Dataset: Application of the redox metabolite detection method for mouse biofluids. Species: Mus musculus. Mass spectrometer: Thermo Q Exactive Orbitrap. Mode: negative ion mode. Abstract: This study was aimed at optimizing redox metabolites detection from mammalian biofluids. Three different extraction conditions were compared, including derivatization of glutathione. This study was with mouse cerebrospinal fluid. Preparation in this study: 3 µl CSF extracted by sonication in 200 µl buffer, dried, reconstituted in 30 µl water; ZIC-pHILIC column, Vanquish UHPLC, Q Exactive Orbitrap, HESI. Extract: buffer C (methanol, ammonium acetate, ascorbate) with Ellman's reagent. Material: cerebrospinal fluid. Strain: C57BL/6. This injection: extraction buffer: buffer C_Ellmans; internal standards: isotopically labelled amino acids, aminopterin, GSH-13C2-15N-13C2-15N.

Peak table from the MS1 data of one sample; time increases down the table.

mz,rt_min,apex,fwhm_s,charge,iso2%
123.994,5.15,1.7e5,13,-,-
129.056,5.15,1.3e5,10,-,-
212.018,5.15,1.1e5,12,-,-
205.160,5.15,1.0e5,13,-,-
312.173,5.15,9.3e4,4,-,-
226.018,5.15,8.8e4,6,-,-
271.995,5.15,7.4e4,3,-,-
277.029,5.15,6.0e4,7,-,-
410.960,5.15,5.9e4,3,-,-
284.268,5.17,1.2e5,4,-,-
267.233,5.17,1.1e5,10,-,-
144.030,5.20,2.0e5,46,-,-
87.045,5.20,1.9e5,73,-,-
780.952,5.20,1.5e5,31,-,-
185.112,5.20,1.2e5,61,-,-
171.139,5.22,3.5e5,266,-,-
177.092,5.22,2.8e5,44,-,-
103.040,5.22,2.4e5,41,-,-
201.992,5.22,1.4e5,16,-,-
196.984,5.22,1.2e5,12,-,-
307.003,5.22,1.0e5,10,-,-
214.987,5.22,8.6e4,22,-,-
259.970,5.22,8.1e4,9,-,-
214.010,5.22,7.9e4,12,-,-
259.999,5.22,6.2e4,14,-,-
98.025,5.22,4.9e4,6,-,-
345.001,5.22,4.7e4,4,-,-
93.035,5.25,1.8e5,58,-,-
164.989,5.25,9.9e4,13,-,-
239.201,5.25,8.9e4,4,-,-
229.010,5.25,7.6e4,7,-,-
154.994,5.25,7.4e4,12,-,-
84.009,5.27,1.3e5,13,-,-
175.025,5.27,1.0e5,13,-,-
114.020,5.27,9.5e4,36,-,-
154.981,5.27,8.1e4,6,-,-
395.038,5.27,7.4e4,6,-,-
262.983,5.27,7.1e4,9,-,-
235.122,5.27,4.4e4,3,-,-
237.125,5.30,1.4e5,23,-,-
198.002,5.30,1.2e5,6,-,-
91.029,5.30,1.1e5,9,-,-
226.018,5.30,9.6e4,6,-,-
231.012,5.30,9.2e4,4,-,-
71.014,5.30,8.7e4,16,-,-
199.991,5.30,7.3e4,7,-,-
365.975,5.32,7.2e4,6,-,-
350.009,5.32,4.1e4,16,-,-
311.169,5.32,4.5e5,71,-,-
307.004,5.32,1.6e5,14,-,-
201.021,5.32,1.1e5,12,-,-
73.029,5.32,1.1e5,12,-,-
721.161,5.32,1.0e5,9,-,-
158.127,5.32,1.0e5,6,-,-
114.936,5.32,8.3e4,10,-,-
707.145,5.32,7.8e4,12,-,-
246.024,5.32,7.4e4,5,-,-
217.036,5.32,6.9e4,13,-,-
185.155,5.32,6.7e4,7,-,-
290.013,5.32,5.6e4,3,-,-
293.997,5.32,5.0e4,3,-,-
693.129,5.32,3.7e4,9,-,-
254.221,5.35,8.9e4,4,-,-
143.071,5.35,7.9e4,7,-,-
74.991,5.35,7.6e4,9,-,-
198.986,5.35,7.3e4,24,-,-
151.994,5.35,6.9e4,7,-,-
396.997,5.35,5.5e4,9,-,-
459.327,5.35,4.3e4,4,-,-
153.993,5.37,4.8e5,6,1,-
96.977,5.37,1.3e5,28,-,-
223.028,5.37,8.0e4,6,-,-
241.020,5.37,6.7e4,4,-,-
383.968,5.37,4.2e4,6,-,-
347.044,5.37,3.9e4,7,-,-
289.037,5.39,1.8e5,3,-,-
390.038,5.39,4.1e4,6,-,-
394.931,5.39,3.9e5,4,-,-
395.008,5.39,2.5e5,4,-,-
394.923,5.39,2.2e5,13,-,-
123.994,5.39,1.7e5,10,-,-
301.011,5.39,1.7e5,3,-,-
162.002,5.39,1.5e5,12,-,-
257.963,5.39,1.5e5,4,-,-
228.951,5.39,1.3e5,6,-,-
292.965,5.39,1.2e5,3,-,-
396.934,5.39,1.2e5,4,-,-
395.055,5.39,1.1e5,6,-,-
122.025,5.39,1.0e5,6,-,-
78.906,5.39,1.0e5,15,-,-
123.986,5.39,9.7e4,13,-,-
689.156,5.39,8.9e4,6,1,-
258.091,5.39,8.7e4,6,-,-
322.988,5.39,8.7e4,9,-,-
257.870,5.39,8.4e4,4,-,-
153.988,5.39,8.3e4,15,-,-
139.023,5.39,8.2e4,10,-,-
124.987,5.39,7.6e4,7,-,-
429.937,5.39,7.3e4,6,-,-
144.111,5.39,6.5e4,12,-,-
